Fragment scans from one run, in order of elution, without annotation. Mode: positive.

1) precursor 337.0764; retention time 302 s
105.016 56
121.064 57
171.065 54
217.118 58
224.977 54
235.135 54
267.151 54
279.121 66
299.061 51
335.176 100

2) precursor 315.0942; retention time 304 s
191.002 40
207.033 70
209.012 38
223.065 83
224.066 35
225.045 100
227.025 18
281.053 21
283.031 14
299.062 32

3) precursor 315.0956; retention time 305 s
191.004 36
207.032 46
208.032 10
209.014 25
223.066 100
224.068 12
225.044 92
226.049 14
281.053 16
299.063 24

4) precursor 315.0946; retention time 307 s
191.003 17
207.034 35
209.011 21
223.065 100
224.066 20
225.044 80
226.045 17
281.054 14
299.063 41
300.063 10

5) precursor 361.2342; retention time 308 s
143.026 8
155.038 7
165.069 8
213.105 7
221.074 11
225.024 7
282.152 8
341.204 7
342.249 9
361.237 100

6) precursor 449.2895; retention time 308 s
84.082 6
123.042 12
127.045 6
207.986 7
213.098 6
232.837 8
278.147 6
302.117 6
330.032 7
449.290 100

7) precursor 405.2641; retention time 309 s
83.084 13
97.063 14
202.091 13
284.271 16
286.885 13
337.088 21
357.958 15
365.023 16
365.106 21
405.263 100

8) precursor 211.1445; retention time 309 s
105.047 16
120.046 15
123.044 14
132.068 16
151.070 14
155.079 22
155.158 19
170.108 14
173.016 16
211.147 100

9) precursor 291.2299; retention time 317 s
75.043 14
83.087 15
98.976 23
100.045 13
160.086 12
232.109 15
235.091 12
270.972 12
275.124 16
291.232 100

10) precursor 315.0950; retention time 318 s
191.002 22
207.033 50
223.066 100
224.068 19
225.044 75
226.044 17
265.022 9
281.048 12
299.064 35
300.061 14

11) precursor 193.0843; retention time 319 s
83.086 81
98.060 85
112.086 64
117.069 59
126.048 81
151.951 100
153.025 59
153.063 69
186.032 63
193.086 88

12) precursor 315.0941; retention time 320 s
149.024 13
191.004 24
207.033 34
223.066 100
224.066 19
225.043 97
226.043 14
281.054 15
299.064 42
300.065 17

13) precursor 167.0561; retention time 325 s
84.959 12
107.087 5
109.063 7
120.080 16
133.015 32
149.047 82
150.045 9
151.026 37
152.023 6
167.057 100

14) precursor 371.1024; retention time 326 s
91.057 20
250.968 18
267.000 42
268.980 21
285.010 77
286.012 17
299.063 17
355.072 100
356.073 23
357.072 12

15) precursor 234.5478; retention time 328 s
114.951 12
151.944 7
193.039 6
207.035 5
223.040 100
224.037 21
224.992 8
226.046 6
232.042 15
233.047 5

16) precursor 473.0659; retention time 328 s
206.983 18
298.035 18
299.012 31
315.043 19
411.097 23
427.059 31
428.065 29
429.066 45
445.068 100
446.069 34

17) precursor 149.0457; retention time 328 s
93.033 5
102.054 9
110.008 11
115.005 11
130.028 12
132.002 16
133.015 30
135.011 5
149.047 100

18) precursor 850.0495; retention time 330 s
227.927 9
237.118 10
246.918 10
299.259 9
469.204 8
675.992 15
808.002 100
809.006 18
847.417 12
850.043 8

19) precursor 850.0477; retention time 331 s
212.916 11
227.927 12
245.939 18
246.924 9
299.932 9
471.217 10
583.968 10
675.979 11
807.996 100
808.997 24

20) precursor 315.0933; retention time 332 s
191.003 28
207.032 37
209.013 16
209.033 15
223.065 100
225.043 53
226.044 17
227.033 26
281.051 12
299.063 35

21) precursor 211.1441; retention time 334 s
86.097 90
107.088 90
134.107 88
151.112 96
164.084 96
165.130 94
185.118 85
187.030 90
193.057 100
195.120 92

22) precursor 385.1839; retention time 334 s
123.042 20
167.058 12
178.964 11
191.002 38
207.035 58
209.014 35
223.065 47
225.045 100
281.054 10
299.059 19

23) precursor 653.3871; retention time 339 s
139.072 4
157.020 3
235.131 3
249.151 4
268.072 4
357.154 4
385.183 4
397.184 4
651.447 4
653.388 100

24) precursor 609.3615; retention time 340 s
151.035 5
179.075 3
196.028 4
209.076 4
271.154 4
346.168 4
498.188 3
527.125 5
537.274 4
609.364 100

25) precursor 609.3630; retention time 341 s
87.047 9
134.885 7
139.005 9
170.054 8
256.140 7
296.157 9
317.172 8
585.248 8
607.318 8
609.361 100

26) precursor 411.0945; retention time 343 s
176.117 7
209.087 7
231.109 6
237.113 6
238.118 8
283.108 8
339.743 7
353.176 8
409.127 7
411.095 100

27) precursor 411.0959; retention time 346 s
151.077 21
163.073 20
169.055 19
237.112 22
251.085 22
319.197 27
341.205 20
382.892 20
409.187 36
411.095 100

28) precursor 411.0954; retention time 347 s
95.085 8
96.087 7
124.116 7
138.044 7
165.090 8
197.086 12
208.152 8
235.112 7
409.257 7
411.095 100

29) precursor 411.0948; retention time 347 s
107.085 10
123.042 23
137.061 9
193.088 13
229.115 10
237.107 10
273.104 12
329.205 9
409.218 22
411.096 100

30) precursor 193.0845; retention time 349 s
80.949 27
97.996 33
110.014 31
124.048 35
147.103 30
149.947 32
167.069 43
169.019 32
179.060 30
193.086 100

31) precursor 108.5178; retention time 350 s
76.997 27
77.999 39
86.008 19
87.004 100
95.010 17
96.009 26
97.002 20

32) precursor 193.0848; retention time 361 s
81.934 56
86.065 50
97.062 91
121.101 46
135.046 100
149.109 50
165.053 52
175.040 52
178.142 70
193.087 67

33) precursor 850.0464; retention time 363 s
210.921 10
212.922 8
227.927 8
245.936 15
317.939 7
676.002 7
808.000 100
808.996 17
810.017 7
850.056 19

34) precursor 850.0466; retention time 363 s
123.044 10
150.064 7
232.922 8
245.937 10
543.969 7
583.974 8
675.982 8
808.001 100
809.012 10
850.055 19

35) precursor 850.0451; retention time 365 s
123.042 7
154.997 8
229.921 10
232.922 6
248.923 9
313.141 7
675.988 12
808.001 100
808.988 15
850.045 9

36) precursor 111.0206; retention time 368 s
78.000 31
79.000 38
79.997 31
87.005 39
88.007 56
96.009 29
97.010 100
97.027 15
106.016 29
109.019 15

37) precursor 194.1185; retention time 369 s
96.032 17
125.964 11
135.042 15
137.059 7
141.021 5
156.068 17
159.116 13
161.102 12
186.031 14
194.121 100

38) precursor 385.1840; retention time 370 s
121.067 25
137.059 25
191.003 39
197.081 23
207.038 47
209.013 35
223.068 36
225.044 100
237.101 24
299.058 57

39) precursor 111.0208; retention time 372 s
78.000 39
78.999 47
79.996 17
87.005 59
88.006 60
91.007 11
96.011 54
97.010 100
97.028 16
98.007 44

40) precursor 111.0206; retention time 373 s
77.999 46
78.999 64
84.948 16
84.995 23
87.005 73
88.005 96
89.003 42
96.007 25
97.009 100
98.007 48

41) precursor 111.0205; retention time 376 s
78.000 45
80.000 34
87.004 81
88.005 99
88.024 28
89.005 37
93.998 33
97.011 74
98.010 100
100.012 45

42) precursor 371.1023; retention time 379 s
91.058 23
248.988 16
250.972 25
266.998 37
268.979 22
285.013 75
286.011 21
299.064 16
355.073 100
356.073 28

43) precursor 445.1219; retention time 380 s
147.069 32
149.044 74
167.057 24
181.087 25
225.042 24
251.044 31
341.023 24
359.030 100
360.030 42
429.093 35

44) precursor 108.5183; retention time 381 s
78.000 50
80.938 42
81.937 67
82.996 87
87.004 100
95.011 56
96.981 47
99.010 49
105.016 49

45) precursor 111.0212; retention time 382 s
77.998 12
83.995 20
87.005 14
88.006 79
97.010 100
98.006 12
99.012 13
101.012 8
106.017 14
109.016 9

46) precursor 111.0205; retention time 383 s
78.999 49
79.997 16
87.004 78
88.005 100
89.001 15
96.009 27
97.010 88
98.007 45
99.014 13
106.015 37

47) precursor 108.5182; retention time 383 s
77.999 41
80.050 18
82.996 13
86.006 17
87.003 100
96.010 86
106.014 15

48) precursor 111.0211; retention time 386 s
78.999 57
79.999 19
87.005 59
88.005 65
89.002 46
94.000 26
97.009 100
98.005 25
100.013 17
106.016 30

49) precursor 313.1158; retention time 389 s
207.033 38
209.012 33
225.043 65
248.990 28
265.025 34
267.002 37
281.052 29
283.030 27
299.063 100
300.063 39

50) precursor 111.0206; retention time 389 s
79.001 48
83.997 13
84.992 11
87.005 31
88.005 74
89.002 19
96.015 13
97.009 100
98.960 13
107.011 15

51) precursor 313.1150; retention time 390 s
191.002 13
207.033 13
209.013 8
225.044 28
267.000 12
281.052 26
283.033 15
299.063 100
300.063 17
301.059 16

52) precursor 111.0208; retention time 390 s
79.001 31
87.004 42
88.005 95
89.003 11
96.009 11
97.009 100
98.009 13
98.997 12
106.016 37
109.019 16

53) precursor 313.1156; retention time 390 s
191.001 9
207.033 9
209.014 10
225.044 21
281.053 25
282.048 8
283.033 13
299.063 100
300.062 27
301.060 12

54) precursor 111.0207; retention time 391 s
77.996 17
78.999 77
79.997 25
88.004 85
89.002 30
93.002 18
97.009 100
98.005 34
101.013 23
106.016 30

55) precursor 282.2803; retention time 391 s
83.050 22
83.087 23
95.085 23
97.103 32
111.119 34
121.101 24
126.103 19
139.115 25
207.032 27
282.284 100

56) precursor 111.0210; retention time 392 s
79.000 28
79.997 20
87.004 26
88.005 39
91.006 9
96.008 10
97.009 100
106.016 33
107.013 12
109.021 11

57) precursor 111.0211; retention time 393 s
77.997 8
78.999 38
87.005 17
88.004 86
89.001 21
96.008 9
97.010 100
97.933 8
98.000 27
106.015 31

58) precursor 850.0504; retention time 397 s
123.042 17
179.103 10
225.932 8
227.929 19
299.256 8
452.935 8
675.981 20
808.000 100
808.998 14
850.051 16

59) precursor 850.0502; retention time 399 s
123.042 6
167.953 5
228.915 14
245.938 11
299.260 12
299.935 6
675.989 8
808.005 100
808.995 13
850.048 11

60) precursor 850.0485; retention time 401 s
197.079 8
212.921 10
236.961 8
299.260 7
675.978 9
695.996 8
808.001 100
809.004 17
847.422 10
850.045 12

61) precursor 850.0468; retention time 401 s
181.082 7
227.924 12
246.923 8
248.914 10
319.936 9
675.977 11
693.987 8
808.002 100
808.989 9
847.476 10

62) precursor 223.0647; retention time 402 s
176.990 30
178.118 25
191.002 77
192.003 30
200.978 32
207.031 100
208.034 25
209.013 42
210.017 40
223.066 97

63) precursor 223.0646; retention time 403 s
151.024 24
163.078 19
191.003 49
192.004 26
204.166 18
207.034 70
208.027 27
209.013 42
215.051 19
223.067 100

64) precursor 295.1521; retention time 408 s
121.063 27
123.040 25
179.112 21
181.091 21
191.898 21
206.015 22
213.119 21
225.041 45
293.162 48
295.154 100

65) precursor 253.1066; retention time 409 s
122.070 16
123.040 21
125.019 16
127.078 26
139.076 26
179.067 16
194.088 25
195.141 17
196.064 18
253.107 100

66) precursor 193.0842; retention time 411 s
97.066 93
125.091 93
126.940 68
134.835 80
135.045 51
138.061 85
143.997 63
154.968 80
169.047 100
175.109 63

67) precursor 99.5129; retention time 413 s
78.995 9
79.017 14
88.005 60
97.010 100
98.010 21

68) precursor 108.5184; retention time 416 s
80.058 37
81.071 68
82.997 36
87.005 34
96.004 65
97.011 36
98.017 100
106.016 44

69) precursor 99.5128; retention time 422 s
79.000 25
79.998 27
83.085 23
83.994 15
84.946 18
88.005 23
89.001 21
96.011 45
97.010 100
97.999 19

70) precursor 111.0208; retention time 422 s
78.999 32
83.997 13
87.003 22
88.005 100
89.005 12
97.010 91
98.004 15
100.013 18
106.014 36
107.013 11

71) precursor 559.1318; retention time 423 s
191.004 2
209.025 2
223.066 2
225.064 2
226.048 2
267.999 2
283.051 2
299.065 2
357.068 4
559.132 100

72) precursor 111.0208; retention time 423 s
78.999 24
80.000 6
83.997 11
87.003 6
88.004 89
89.003 16
97.010 100
98.005 38
101.012 10
106.016 31

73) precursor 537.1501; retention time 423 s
191.001 18
207.034 44
223.065 45
225.045 61
267.001 38
285.009 42
299.064 37
355.071 100
356.071 31
371.103 59

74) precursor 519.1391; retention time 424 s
147.067 26
149.046 40
167.055 22
225.044 16
265.021 18
281.054 36
299.064 100
300.063 25
344.977 22
415.040 23

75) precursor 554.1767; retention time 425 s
207.033 65
223.065 93
225.044 81
281.053 34
285.011 29
299.063 46
355.072 100
356.073 33
371.102 83
372.103 32

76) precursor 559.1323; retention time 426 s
209.026 3
224.064 3
225.063 3
226.043 2
287.005 2
299.073 2
301.060 3
357.073 3
373.097 3
559.132 100

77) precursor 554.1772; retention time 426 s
191.001 44
207.031 63
223.064 68
225.046 76
267.003 27
299.062 55
355.072 100
356.071 42
371.101 75
372.101 27

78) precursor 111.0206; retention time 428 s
78.999 37
79.996 18
83.997 17
88.005 100
89.002 41
93.004 18
97.010 69
98.007 17
106.014 19
107.013 13

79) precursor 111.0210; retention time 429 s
78.999 29
79.997 10
83.997 11
87.004 13
88.004 73
89.002 18
97.010 100
98.006 32
100.015 19
106.015 28

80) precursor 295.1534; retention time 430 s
107.969 28
139.005 28
189.066 41
191.002 30
200.105 25
237.079 26
268.012 48
281.052 75
283.031 34
295.150 100

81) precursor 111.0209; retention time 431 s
78.999 27
79.997 7
87.005 10
88.005 59
89.002 17
97.010 100
98.007 17
100.016 14
106.015 26
109.018 14

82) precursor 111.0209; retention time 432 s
78.999 31
83.998 10
88.005 100
89.004 19
97.010 95
98.006 18
100.013 19
106.015 30
107.014 8
109.019 14

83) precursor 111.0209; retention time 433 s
79.000 35
87.005 17
88.004 100
89.003 12
97.010 89
98.007 10
100.015 20
106.016 33
107.012 12
109.019 14

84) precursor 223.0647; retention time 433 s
95.010 14
149.099 23
158.975 18
162.087 15
191.002 52
193.010 16
200.971 23
207.035 100
209.011 24
223.064 27

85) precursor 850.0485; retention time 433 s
137.059 10
197.075 9
227.931 8
299.258 14
368.988 8
431.935 10
675.984 10
807.999 100
809.001 33
850.040 16

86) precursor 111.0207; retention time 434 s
78.001 6
78.999 36
88.005 100
89.003 22
97.010 65
98.006 15
100.015 11
101.013 6
106.016 27
109.021 10

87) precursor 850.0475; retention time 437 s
97.067 8
123.042 11
227.930 14
237.109 9
245.938 8
248.918 14
543.961 11
808.002 100
809.005 21
850.045 9

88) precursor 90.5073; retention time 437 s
79.002 7
82.996 10
83.937 5
83.997 7
88.005 100
89.004 10

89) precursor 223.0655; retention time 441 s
138.960 22
170.067 16
182.966 27
191.002 16
191.999 16
200.972 36
206.165 16
207.035 64
209.015 47
223.065 100

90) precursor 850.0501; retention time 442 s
227.928 13
247.930 9
255.123 8
359.957 7
427.196 7
513.257 7
807.997 100
809.012 26
847.411 8
850.051 8

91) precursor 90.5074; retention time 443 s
78.000 13
78.999 9
84.945 17
88.005 100
88.026 14
89.002 9

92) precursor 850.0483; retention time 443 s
123.043 15
223.092 11
245.938 8
283.121 8
299.263 15
299.928 8
675.979 12
808.000 100
808.995 19
850.047 22

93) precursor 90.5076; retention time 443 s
78.997 32
79.995 15
87.005 40
88.006 100

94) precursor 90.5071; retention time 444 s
78.002 15
79.999 21
83.996 34
88.004 100
89.003 19

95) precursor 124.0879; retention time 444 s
82.944 7
83.938 8
101.950 4
109.051 6
113.966 4
115.964 30
116.969 9
124.089 100

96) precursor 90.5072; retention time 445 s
74.999 17
77.999 16
78.999 40
83.939 12
87.004 21
88.004 100
88.025 16

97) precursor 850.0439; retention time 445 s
95.048 6
197.081 13
217.127 6
227.926 11
255.118 6
381.171 5
675.977 19
808.002 100
809.009 9
848.401 8

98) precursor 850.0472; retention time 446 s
123.043 9
205.922 6
212.917 5
227.924 6
245.937 6
299.932 5
675.984 10
808.000 100
808.996 16
850.055 10

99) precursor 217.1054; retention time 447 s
102.062 8
121.098 11
131.994 10
151.897 8
151.923 17
161.097 10
174.958 14
180.043 11
192.970 10
217.107 100

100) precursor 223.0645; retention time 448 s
109.065 33
137.964 56
155.976 56
191.001 100
207.032 68
208.033 46
209.012 49
210.010 38
221.130 33
223.064 70

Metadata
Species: Eggerthella lenta
MS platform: maXis
Preparation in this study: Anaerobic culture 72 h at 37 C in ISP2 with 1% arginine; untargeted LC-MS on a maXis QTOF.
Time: 72 h
Medium: ISP2 with 1% arginine
Method: maXis
Strain: 22C
Setting: anaerobic, 37 C
Study: UCSF E lenta cultures of 30 isolates
